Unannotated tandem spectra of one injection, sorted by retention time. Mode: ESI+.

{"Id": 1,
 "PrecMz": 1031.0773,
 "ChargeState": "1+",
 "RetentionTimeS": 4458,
 "mz": [273.325,578.936,675.833,694.099,716.033,731.876,758.244,775.087,958.231,968.332,971.065,973.266,975.176,976.275,978.347,995.344,996.396,1001.294,1012.418,1013.461,1014.305,1015.182],
 "rel_int": [5,9,12,5,8,5,7,35,6,30,6,7,6,5,14,22,38,7,8,100,40,5]}

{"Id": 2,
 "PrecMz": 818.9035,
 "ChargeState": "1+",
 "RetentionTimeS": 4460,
 "mz": [562.917,590.780,633.912,759.269,801.211,802.166],
 "rel_int": [12,6,12,7,94,100]}

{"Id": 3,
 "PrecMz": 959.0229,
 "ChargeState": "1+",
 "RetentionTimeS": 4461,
 "mz": [538.788,867.222,886.306,907.362,924.494,925.290,926.166,941.325,942.317,943.297],
 "rel_int": [2,2,3,13,10,100,2,6,14,32]}

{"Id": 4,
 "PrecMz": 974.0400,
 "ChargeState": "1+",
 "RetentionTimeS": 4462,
 "mz": [269.253,618.979,648.922,650.960,676.980,716.947,717.912,845.205,860.355,913.447,914.223,915.202,916.316,918.203,921.336,938.317,939.278,941.248,942.477,955.310,956.324,957.278],
 "rel_int": [5,4,8,6,3,7,8,4,4,5,11,5,9,8,4,15,55,4,4,34,76,100]}

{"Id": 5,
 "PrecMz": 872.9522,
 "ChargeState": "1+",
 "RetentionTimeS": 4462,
 "mz": [494.832,560.921,573.763,578.746,588.873,618.962,636.957,687.854,733.148,747.033,775.120,789.172,815.159,816.154,817.254,831.231,837.238,838.179,841.158,854.259,855.227,856.222],
 "rel_int": [5,5,5,4,6,4,38,28,5,4,28,5,15,6,7,8,5,19,5,11,100,81]}

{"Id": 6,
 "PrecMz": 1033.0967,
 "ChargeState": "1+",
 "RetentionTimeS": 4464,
 "mz": [109.100,146.837,182.110,184.073,202.122,204.102,220.133,236.747,256.731,264.146,365.216,384.273,500.029,511.917,645.918,681.906,781.362,925.268,954.108,973.563,984.315,1000.294],
 "rel_int": [13,10,13,100,23,52,30,10,11,9,12,12,13,11,11,12,12,13,11,11,13,12]}

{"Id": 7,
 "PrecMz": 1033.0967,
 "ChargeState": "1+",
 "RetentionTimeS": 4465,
 "mz": [500.486,709.920,717.978,775.135,776.296,779.857,800.077,865.039,921.134,935.502,962.386,970.493,973.235,977.188,980.439,997.485,998.379,1000.057,1001.097,1006.004,1015.263,1016.265],
 "rel_int": [5,4,5,5,12,5,9,5,6,6,9,15,9,35,8,9,24,35,4,5,100,27]}

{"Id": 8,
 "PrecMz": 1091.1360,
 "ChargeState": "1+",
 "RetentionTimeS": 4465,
 "mz": [109.101,113.060,131.070,629.525,922.828,977.884,978.884,1033.949,1034.946,1087.117,1091.136],
 "rel_int": [2,4,7,7,9,13,100,4,44,2,62]}

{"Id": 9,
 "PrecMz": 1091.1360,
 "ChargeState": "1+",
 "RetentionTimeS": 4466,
 "mz": [629.787,979.238,990.339,1034.354,1035.245,1036.264,1072.367,1073.426],
 "rel_int": [2,10,3,9,100,2,2,8]}

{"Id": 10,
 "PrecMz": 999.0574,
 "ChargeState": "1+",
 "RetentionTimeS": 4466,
 "mz": [95.085,173.108,222.164,243.175,247.853,401.445,416.939,418.484,441.428,603.429,613.411,716.445,743.852,747.517,768.101,881.615,951.984,982.054],
 "rel_int": [86,62,56,87,62,60,51,53,58,57,52,54,58,100,54,55,53,94]}

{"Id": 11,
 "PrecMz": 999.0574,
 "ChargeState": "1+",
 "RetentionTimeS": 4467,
 "mz": [744.004,747.815,858.634,926.005,940.304,942.001,944.187,955.433,958.276,964.370,968.469,982.307,983.298,984.160],
 "rel_int": [3,2,3,2,7,4,9,2,2,12,3,100,8,3]}

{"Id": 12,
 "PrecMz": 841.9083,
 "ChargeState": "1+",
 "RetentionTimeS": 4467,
 "mz": [184.115,449.694,547.720,561.877,575.791,589.853,603.815,617.904,631.949,645.935,659.856,673.933,687.982,702.003,715.991,729.977,744.116,758.020,772.039,786.093,824.091,824.948],
 "rel_int": [7,6,9,7,8,8,9,7,7,8,11,10,10,11,9,7,6,9,9,7,100,8]}

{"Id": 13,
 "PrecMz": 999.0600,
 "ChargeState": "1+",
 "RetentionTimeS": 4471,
 "mz": [95.086,97.101,106.919,109.101,114.977,123.117,172.215,185.800,203.152,207.194,265.305,267.228,284.294,322.777,524.206,531.122,746.519,783.491,827.927,877.511,942.924,981.044],
 "rel_int": [50,53,30,100,29,55,35,28,25,30,29,29,50,27,28,31,60,30,28,29,75,93]}

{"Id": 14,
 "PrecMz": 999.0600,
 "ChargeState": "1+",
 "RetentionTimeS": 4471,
 "mz": [747.053,857.268,911.274,925.457,939.363,940.148,941.399,943.275,946.292,953.345,954.249,955.385,957.375,963.381,964.279,967.306,971.548,980.731,981.367,982.300],
 "rel_int": [2,3,2,3,4,4,4,5,2,3,2,3,4,10,3,6,3,9,100,10]}

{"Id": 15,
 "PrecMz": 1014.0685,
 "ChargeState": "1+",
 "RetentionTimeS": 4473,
 "mz": [257.240,673.983,940.334,941.392,953.624,954.290,955.491,958.374,960.317,967.534,969.754,970.643,972.404,978.450,979.340,980.402,982.533,986.276,995.439,996.373,997.325,998.442],
 "rel_int": [4,2,4,4,3,7,3,18,3,4,3,3,3,16,18,5,3,3,4,100,19,3]}

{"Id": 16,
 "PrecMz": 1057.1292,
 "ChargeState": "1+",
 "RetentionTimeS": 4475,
 "mz": [603.896,674.000,687.946,701.923,729.899,758.030,786.236,805.869,983.461,997.434,999.298,1000.380,1001.430,1012.378,1013.538,1021.502,1022.476,1025.430,1029.441,1038.569,1039.421,1040.384],
 "rel_int": [9,11,10,17,5,20,4,4,7,9,8,9,34,7,4,7,12,4,6,11,100,58]}

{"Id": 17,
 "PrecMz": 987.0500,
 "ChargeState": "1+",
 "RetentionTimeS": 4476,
 "mz": [719.013,873.247,874.344,899.360,927.222,928.247,929.383,930.431,931.241,934.362,941.469,944.416,950.359,951.322,952.370,953.281,954.387,955.361,956.291,968.416,969.351,970.392],
 "rel_int": [4,5,7,5,9,6,6,10,19,4,4,3,5,14,29,4,3,4,4,46,100,65]}

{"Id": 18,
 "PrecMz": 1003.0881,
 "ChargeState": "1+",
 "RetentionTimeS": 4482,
 "mz": [476.571,609.813,648.741,677.980,679.092,906.307,909.026,929.113,940.297,943.291,947.165,950.267,959.149,961.420,967.468,968.471,971.332,975.281,984.180,985.334,986.396,988.123],
 "rel_int": [5,5,5,11,8,6,5,8,6,9,7,5,6,6,15,30,14,6,8,100,47,12]}

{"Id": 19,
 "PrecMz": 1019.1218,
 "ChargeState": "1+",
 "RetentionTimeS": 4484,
 "mz": [106.925,106.965,143.179,180.878,218.850,225.080,232.263,274.821,300.932,359.366,363.737,409.807,430.048,502.045,585.538,589.644,611.644],
 "rel_int": [100,76,76,70,68,68,66,69,73,86,80,75,66,84,71,94,74]}

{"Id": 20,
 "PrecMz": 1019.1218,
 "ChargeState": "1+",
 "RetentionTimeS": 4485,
 "mz": [621.059,962.080,963.186,964.345,970.443,983.356,983.969,984.609,1000.793,1001.449,1002.386],
 "rel_int": [2,3,5,7,5,8,4,6,15,100,6]}

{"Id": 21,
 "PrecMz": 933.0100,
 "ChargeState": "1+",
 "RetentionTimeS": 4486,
 "mz": [576.804,898.224,914.333,915.288,916.258,917.221],
 "rel_int": [3,4,4,13,100,2]}

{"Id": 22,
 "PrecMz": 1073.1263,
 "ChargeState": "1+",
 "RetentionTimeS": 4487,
 "mz": [667.904,689.960,690.940,716.989,718.125,719.007,747.089,817.231,818.235,937.917,1001.422,1011.504,1014.073,1014.892,1018.181,1019.500,1021.419,1038.579,1039.457,1055.765,1056.474,1057.382],
 "rel_int": [14,13,11,22,33,21,14,34,40,10,26,53,12,10,62,13,15,17,44,32,100,49]}

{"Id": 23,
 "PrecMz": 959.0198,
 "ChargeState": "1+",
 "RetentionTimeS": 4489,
 "mz": [93.878,95.086,97.102,98.096,106.928,109.101,111.117,123.117,125.132,162.056,227.249,551.696,562.416,622.677,638.147,688.746,860.285,884.990,908.898,937.858,941.032,955.010],
 "rel_int": [34,93,100,32,34,62,86,95,54,34,35,38,41,38,30,32,32,37,44,29,52,34]}

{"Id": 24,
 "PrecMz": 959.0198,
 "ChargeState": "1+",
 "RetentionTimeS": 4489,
 "mz": [885.310,906.220,923.382,924.315,940.366,941.374,942.320],
 "rel_int": [2,12,8,100,12,35,94]}

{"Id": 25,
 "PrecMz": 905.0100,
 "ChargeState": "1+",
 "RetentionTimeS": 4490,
 "mz": [97.101,124.112,171.113,203.139,207.092,209.928,229.198,273.146,334.383,347.817,356.391,439.946,479.372,549.576,590.652,591.664,595.656,597.098,677.994,885.989,887.022,905.022],
 "rel_int": [4,5,6,4,4,4,3,4,3,4,5,4,4,6,8,13,11,3,4,13,5,100]}

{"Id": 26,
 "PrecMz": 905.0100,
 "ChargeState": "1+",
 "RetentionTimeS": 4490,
 "mz": [548.774,549.822,550.872,590.899,594.911,595.922,603.817,604.849,605.817,606.903,638.104,648.810,808.286,845.061,846.355,871.260,873.117,875.483,886.406,887.392,888.271,896.320],
 "rel_int": [4,4,3,3,4,8,10,4,17,3,3,6,4,5,5,3,3,4,22,47,100,4]}

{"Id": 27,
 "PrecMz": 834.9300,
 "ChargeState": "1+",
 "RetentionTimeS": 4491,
 "mz": [268.300,269.303,272.295,273.298,282.316,283.319,296.331,297.334,300.326,301.329,302.332,324.362,328.357,329.361,352.393,353.397,356.389,357.392,358.395,815.912,816.918,834.929],
 "rel_int": [1,1,6,5,2,1,3,3,16,13,3,1,5,5,1,1,5,6,1,3,4,100]}

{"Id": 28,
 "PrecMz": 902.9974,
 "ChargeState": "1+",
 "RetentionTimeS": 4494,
 "mz": [590.988,603.858,648.078,666.027,666.980,842.773,884.436,885.431,886.215,887.059],
 "rel_int": [5,6,2,2,9,2,7,41,100,2]}

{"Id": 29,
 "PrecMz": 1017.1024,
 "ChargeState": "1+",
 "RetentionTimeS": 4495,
 "mz": [597.733,606.875,608.023,695.095,857.003,932.321,933.566,939.997,942.548,946.257,948.298,958.031,962.362,965.448,973.760,974.793,982.030,983.403,986.485,999.486,1000.419,1001.461],
 "rel_int": [5,7,6,7,5,5,6,6,8,5,11,8,15,20,12,7,11,25,9,27,94,100]}

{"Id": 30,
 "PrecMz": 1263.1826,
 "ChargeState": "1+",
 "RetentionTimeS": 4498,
 "mz": [409.485,433.455,478.582,634.006,669.894,750.795,1091.393,1164.668,1165.270,1179.363,1188.846,1190.534,1191.574,1202.572,1204.544,1205.569,1206.855,1230.502,1231.806,1245.646,1246.626,1247.543],
 "rel_int": [9,8,10,7,7,9,11,14,10,8,9,15,8,9,32,11,13,8,7,27,79,100]}

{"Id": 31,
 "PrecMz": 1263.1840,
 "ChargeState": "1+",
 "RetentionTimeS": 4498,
 "mz": [409.682,509.778,577.174,727.266,753.782,782.131,838.024,872.086,918.376,978.329,1008.948,1122.369,1151.576,1175.704,1203.845,1205.537,1219.033,1227.665,1231.605,1244.928,1245.742,1246.521],
 "rel_int": [6,7,6,7,7,6,10,6,7,7,11,11,6,7,11,10,6,8,6,28,64,100]}

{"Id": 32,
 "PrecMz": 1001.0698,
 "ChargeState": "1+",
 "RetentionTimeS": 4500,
 "mz": [538.823,539.886,619.877,678.097,890.232,928.412,942.172,944.164,946.275,947.460,949.401,955.389,956.435,958.212,966.378,967.345,968.423,983.321,984.396,985.283],
 "rel_int": [3,8,2,3,8,12,3,5,3,2,10,4,2,3,6,100,4,4,32,28]}

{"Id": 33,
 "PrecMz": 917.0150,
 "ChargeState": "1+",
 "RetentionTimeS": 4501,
 "mz": [537.923,576.912,592.925,593.883,594.895,605.028,678.945,763.157,818.297,819.309,840.885,857.218,859.279,874.226,875.179,881.098,882.225,883.289,885.352,898.416,899.300,900.233],
 "rel_int": [4,3,4,3,4,3,3,3,4,4,3,8,6,3,3,9,15,4,5,18,81,100]}

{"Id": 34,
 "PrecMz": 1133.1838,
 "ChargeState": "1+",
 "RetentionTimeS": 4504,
 "mz": [122.083,280.226,445.083,474.163,568.935,581.352,629.113,910.862,931.623,945.914,1020.931,1076.993,1133.184],
 "rel_int": [3,3,2,3,3,3,3,3,3,3,13,15,100]}

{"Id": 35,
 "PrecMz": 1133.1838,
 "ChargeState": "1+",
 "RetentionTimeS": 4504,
 "mz": [580.939,581.866,629.802,1021.349,1074.333,1076.376,1077.432,1078.359,1115.493,1116.396],
 "rel_int": [3,3,3,9,2,5,100,3,12,3]}

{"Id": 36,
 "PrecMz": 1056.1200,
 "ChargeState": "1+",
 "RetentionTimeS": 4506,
 "mz": [491.704,688.947,703.919,789.131,803.742,982.344,994.309,996.256,997.329,998.430,999.365,1000.329,1010.389,1014.479,1020.375,1021.437,1022.537,1026.546,1028.446,1037.502,1038.407,1039.476],
 "rel_int": [3,4,3,4,7,5,3,12,8,5,7,24,3,3,18,13,5,3,4,19,100,17]}

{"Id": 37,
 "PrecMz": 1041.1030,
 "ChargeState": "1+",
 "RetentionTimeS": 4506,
 "mz": [95.086,100.984,123.116,140.144,191.020,212.930,233.034,345.333,420.479,447.359,476.478,619.357,634.152,706.318,719.829,735.524,740.502,818.022,869.047,883.338,909.753,1024.110],
 "rel_int": [43,36,51,53,34,34,28,34,31,34,38,43,36,33,39,32,42,32,36,41,32,100]}

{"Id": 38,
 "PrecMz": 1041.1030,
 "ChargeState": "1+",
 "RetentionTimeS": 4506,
 "mz": [716.078,886.315,958.173,967.158,982.231,984.497,986.392,989.423,992.644,997.328,999.185,1000.318,1006.400,1007.529,1010.441,1012.569,1014.383,1023.454,1024.409,1025.347],
 "rel_int": [3,2,2,2,9,4,5,2,3,2,3,3,16,2,3,3,4,9,100,15]}

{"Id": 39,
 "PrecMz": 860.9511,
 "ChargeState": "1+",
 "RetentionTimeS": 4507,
 "mz": [97.101,109.030,131.866,183.114,184.073,282.315,298.311,300.326,301.331,310.346,328.358,338.379,352.391,356.388,357.388,366.850,433.160,534.437,842.945,860.952],
 "rel_int": [2,1,1,2,8,10,2,65,2,1,5,6,2,39,2,2,1,1,4,100]}

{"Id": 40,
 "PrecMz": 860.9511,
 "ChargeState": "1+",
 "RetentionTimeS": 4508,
 "mz": [675.980,773.852,800.967,801.987,815.140,825.101,826.436,842.255,843.136,844.120],
 "rel_int": [2,3,4,2,3,2,3,9,39,100]}

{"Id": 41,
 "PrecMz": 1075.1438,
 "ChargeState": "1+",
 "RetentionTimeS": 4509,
 "mz": [515.658,524.827,612.854,614.672,809.231,964.343,988.356,992.456,999.170,1006.521,1011.383,1016.267,1018.237,1020.351,1023.540,1028.214,1029.254,1030.446,1040.223,1041.454,1058.346,1059.285],
 "rel_int": [5,5,4,16,4,4,5,6,14,4,4,4,5,60,5,4,21,3,11,8,100,19]}

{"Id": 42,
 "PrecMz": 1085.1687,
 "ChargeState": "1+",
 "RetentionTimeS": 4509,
 "mz": [95.085,109.101,123.117,124.999,130.078,184.073,184.218,212.125,361.075,385.164,416.685,446.854,460.903,516.157,521.238,693.784,697.319,998.586,1029.024,1067.139,1085.162],
 "rel_int": [4,3,4,6,2,100,3,2,2,3,3,3,2,3,3,3,3,3,4,8,41]}

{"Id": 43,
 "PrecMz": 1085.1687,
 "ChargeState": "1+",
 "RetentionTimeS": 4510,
 "mz": [603.826,729.816,786.069,832.908,833.949,964.841,984.272,1000.626,1022.380,1025.491,1026.425,1027.522,1029.406,1038.432,1040.600,1049.536,1050.487,1053.429,1055.461,1066.424,1067.432,1068.312],
 "rel_int": [4,5,5,11,7,5,4,4,5,23,6,9,17,11,9,7,8,7,5,11,100,29]}

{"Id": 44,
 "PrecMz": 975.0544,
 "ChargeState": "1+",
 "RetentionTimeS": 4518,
 "mz": [201.198,913.365,916.116,917.005,941.320,957.349,958.348,959.340,960.370],
 "rel_int": [3,2,2,2,6,7,20,100,3]}

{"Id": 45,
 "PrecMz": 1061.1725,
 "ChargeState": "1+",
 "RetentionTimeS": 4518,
 "mz": [100.993,177.169,184.073,214.004,231.931,293.819,295.984,399.172,488.944,504.404,558.484,699.442,707.278,727.224,755.907,1004.878],
 "rel_int": [11,9,100,9,12,10,12,10,11,10,10,10,12,13,14,18]}

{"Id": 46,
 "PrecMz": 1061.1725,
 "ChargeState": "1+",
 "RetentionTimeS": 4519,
 "mz": [1005.340,1006.274,1025.436,1026.496,1043.392,1044.279],
 "rel_int": [3,5,11,6,100,4]}

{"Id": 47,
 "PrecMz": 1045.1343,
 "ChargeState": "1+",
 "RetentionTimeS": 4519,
 "mz": [96.126,128.070,137.131,147.963,151.990,161.866,163.931,182.215,184.072,282.216,295.970,400.818,502.908,570.559,572.377,580.037,815.507,823.209,916.043],
 "rel_int": [46,46,48,46,71,47,55,47,100,50,58,43,52,58,45,58,47,48,48]}

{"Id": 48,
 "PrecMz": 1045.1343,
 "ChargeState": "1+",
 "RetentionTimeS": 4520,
 "mz": [484.715,512.704,539.892,550.864,592.933,719.820,720.976,740.112,899.493,904.647,932.760,971.439,985.105,987.474,992.305,1003.348,1009.366,1010.377,1013.475,1015.601,1027.209,1028.414],
 "rel_int": [6,6,8,8,6,5,12,5,5,5,6,5,10,7,10,8,11,78,14,14,67,100]}

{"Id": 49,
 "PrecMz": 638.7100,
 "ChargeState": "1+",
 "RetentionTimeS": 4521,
 "mz": [296.331,297.335,310.347,311.351,324.362,325.366,326.369,328.357,329.361,338.379,339.381,352.394,353.397,354.400,356.389,357.392,380.424,381.429,619.695,620.698,638.709],
 "rel_int": [3,3,2,2,35,44,7,4,5,2,2,32,45,9,4,5,2,4,48,18,100]}

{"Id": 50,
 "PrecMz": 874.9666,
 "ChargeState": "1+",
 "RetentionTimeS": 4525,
 "mz": [562.938,590.928,689.885,857.219,858.247],
 "rel_int": [10,9,18,100,99]}

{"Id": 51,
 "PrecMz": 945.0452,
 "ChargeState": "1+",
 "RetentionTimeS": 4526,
 "mz": [211.222,884.387,885.306,886.448,887.314,901.254,908.788,910.195,913.316,926.488,927.453,928.286,929.115],
 "rel_int": [2,2,3,2,5,3,2,3,3,15,45,100,2]}

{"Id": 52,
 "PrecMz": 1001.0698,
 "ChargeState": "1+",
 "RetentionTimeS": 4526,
 "mz": [118.930,150.925,163.180,184.072,243.173,268.045,385.148,396.440,590.908,622.367,682.049,952.674],
 "rel_int": [70,68,67,100,75,70,76,66,69,61,66,79]}

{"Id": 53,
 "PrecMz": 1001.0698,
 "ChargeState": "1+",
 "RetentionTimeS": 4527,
 "mz": [594.904,622.955,661.002,663.795,677.013,678.952,746.581,870.473,927.282,937.284,941.294,942.188,943.208,948.234,959.484,965.399,966.347,969.401,971.526,982.626,983.433,984.351],
 "rel_int": [5,8,7,4,6,4,4,4,15,4,16,10,9,16,4,14,100,5,11,21,100,93]}

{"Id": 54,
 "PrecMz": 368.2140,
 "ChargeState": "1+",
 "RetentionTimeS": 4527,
 "mz": [110.999,132.872,142.158,188.054,200.222,201.203,208.228,265.330,284.218,292.360,325.799,348.703,351.369,359.980],
 "rel_int": [13,42,10,10,9,13,13,23,15,26,22,14,100,14]}

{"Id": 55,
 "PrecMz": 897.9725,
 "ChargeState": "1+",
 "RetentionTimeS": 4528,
 "mz": [421.716,463.741,477.862,491.837,589.947,602.025,603.953,646.108,674.100,688.044,702.089,730.074,744.099,758.114,786.193,800.242,814.177,828.275,842.229,871.355,880.271,881.418],
 "rel_int": [5,5,7,5,5,5,7,7,8,5,5,6,6,8,5,9,8,7,8,6,100,8]}

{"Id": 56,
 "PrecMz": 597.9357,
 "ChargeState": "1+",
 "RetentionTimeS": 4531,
 "mz": [380.466,396.374,463.533,465.439,467.931,493.661,496.900,521.565,522.745,523.603,524.760,537.950,538.827,539.660,540.611,553.192,554.808,556.690,561.935,579.747,580.754,581.669],
 "rel_int": [8,8,9,8,12,11,9,11,9,9,9,23,23,20,16,12,11,10,26,88,100,33]}

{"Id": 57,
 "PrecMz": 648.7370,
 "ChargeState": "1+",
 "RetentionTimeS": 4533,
 "mz": [647.726,648.406,648.457,648.506,648.553,648.736,648.908,648.955,649.004,649.055,649.105],
 "rel_int": [17,1,1,1,1,100,1,1,1,1,1]}

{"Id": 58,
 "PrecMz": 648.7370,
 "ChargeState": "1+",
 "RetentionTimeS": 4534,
 "mz": [648.098,649.011],
 "rel_int": [18,100]}

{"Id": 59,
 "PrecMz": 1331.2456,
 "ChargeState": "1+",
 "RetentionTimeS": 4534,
 "mz": [473.578,664.999,666.054,667.055,668.038,750.931,756.990,818.062,824.289,867.246,955.105,1159.587,1234.618,1258.713,1272.675,1273.868,1274.652,1295.704,1297.010,1313.720,1314.767,1315.672],
 "rel_int": [5,9,19,21,10,8,6,5,5,5,6,7,8,13,18,6,6,7,8,15,71,100]}

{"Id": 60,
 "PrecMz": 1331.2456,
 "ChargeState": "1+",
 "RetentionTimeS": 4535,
 "mz": [463.752,477.796,483.772,613.883,637.824,664.997,666.016,666.981,667.793,681.806,714.044,886.162,932.173,946.194,1022.440,1090.494,1122.510,1204.574,1271.681,1312.961,1313.790,1314.675],
 "rel_int": [7,6,6,8,6,42,82,53,8,10,7,8,6,7,6,13,7,9,9,19,38,100]}

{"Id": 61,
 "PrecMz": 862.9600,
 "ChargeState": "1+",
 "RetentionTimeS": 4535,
 "mz": [272.295,282.316,283.320,296.332,297.335,300.326,301.330,302.333,328.357,329.361,338.378,339.382,352.394,353.397,356.389,357.392,358.396,843.945,844.949,861.395,862.961],
 "rel_int": [1,4,2,8,5,34,21,3,2,2,2,2,4,3,17,14,2,7,4,1,100]}

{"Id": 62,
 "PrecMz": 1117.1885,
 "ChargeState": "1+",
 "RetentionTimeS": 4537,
 "mz": [512.551,570.901,736.847,739.003,782.878,860.294,865.069,898.531,950.530,977.469,997.042,1029.352,1057.998,1061.435,1073.556,1079.467,1080.330,1081.440,1089.911,1090.547,1099.515,1100.480],
 "rel_int": [14,9,8,9,8,12,21,17,9,11,8,18,15,47,26,19,22,25,9,9,100,25]}

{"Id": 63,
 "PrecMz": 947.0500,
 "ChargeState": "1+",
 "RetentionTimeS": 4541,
 "mz": [111.117,202.071,204.877,255.881,356.390,378.947,387.448,392.391,396.331,512.997,541.164,587.375,590.614,591.626,654.209,657.645,758.030,758.796,800.791,915.512],
 "rel_int": [48,34,34,36,57,39,39,45,35,34,38,50,71,100,39,46,44,50,38,38]}

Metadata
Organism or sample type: Homo sapiens
Instrument: LTQ Orbitrap Velos
Preparation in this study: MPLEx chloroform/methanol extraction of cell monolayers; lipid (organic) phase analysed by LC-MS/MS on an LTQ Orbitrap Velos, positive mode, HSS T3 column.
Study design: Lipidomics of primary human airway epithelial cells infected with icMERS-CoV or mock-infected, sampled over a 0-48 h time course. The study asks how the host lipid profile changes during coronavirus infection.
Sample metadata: treatment: mock infection; method: lipidomics LC-MS/MS positive mode, HSS T3 column, LTQ Orbitrap Velos; material: primary human airway epithelial cells; time: 12 h
Title: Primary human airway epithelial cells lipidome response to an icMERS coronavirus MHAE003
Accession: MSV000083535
